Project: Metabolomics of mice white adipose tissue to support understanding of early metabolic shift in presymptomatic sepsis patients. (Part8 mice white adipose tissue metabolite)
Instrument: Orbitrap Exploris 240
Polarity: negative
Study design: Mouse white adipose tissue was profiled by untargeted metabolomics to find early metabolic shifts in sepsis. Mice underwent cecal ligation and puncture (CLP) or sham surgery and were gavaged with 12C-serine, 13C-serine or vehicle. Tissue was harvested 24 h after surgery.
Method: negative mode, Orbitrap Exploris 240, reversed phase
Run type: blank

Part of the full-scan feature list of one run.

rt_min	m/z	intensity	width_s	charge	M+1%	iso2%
4.98	215.905	2.8e4	28	-	-	-
4.99	257.819	7.8e4	74	-	-	-
5.00	227.905	5.5e4	28	-	-	-
5.05	244.884	3.5e4	38	-	-	-
5.09	247.962	3.8e4	30	-	-	-
5.09	420.789	3.0e4	14	-	-	-
5.09	252.829	2.7e4	7	-	-	-
5.09	239.931	2.6e4	23	-	-	-
5.12	232.859	3.5e4	28	-	-	-
5.14	247.885	3.0e4	19	-	-	-
5.14	228.897	2.8e4	27	-	-	-
5.19	195.811	8.5e4	55	-	-	-
5.19	218.868	3.1e4	25	-	-	-
5.19	184.856	2.9e4	46	-	-	-
5.20	255.822	8.4e4	70	-	-	-
5.20	168.836	7.9e4	66	-	-	-
5.20	230.843	6.2e4	59	-	-	-
5.20	199.805	5.8e4	25	-	-	-
5.20	420.841	3.7e4	37	-	-	-
5.21	256.955	9.5e4	69	-	-	-
5.21	316.801	6.2e4	26	-	-	-
5.21	210.884	4.9e4	49	-	-	-
5.21	230.874	2.8e4	14	-	-	-
5.23	482.790	6.3e4	35	1	32	-
5.27	145.941	5.0e4	51	-	-	-
5.29	494.790	8.7e4	85	-	-	-
5.29	556.719	3.4e4	18	-	-	-
5.29	724.702	3.0e4	22	-	-	-
5.32	223.840	4.5e4	36	-	-	-
5.32	173.876	4.0e4	69	-	-	-
5.32	242.852	3.6e4	54	-	-	-
5.32	235.858	3.1e4	29	-	-	-
5.32	277.877	2.5e4	73	-	-	-
5.33	326.903	2.5e4	32	-	-	-
5.34	320.886	8.1e4	55	-	-	-
5.34	297.827	5.9e4	66	-	-	-
5.35	233.861	4.0e4	32	-	-	-
5.35	211.831	3.5e4	41	-	-	-
5.35	227.901	3.0e4	18	-	-	-
5.37	231.871	9.9e4	87	-	-	-
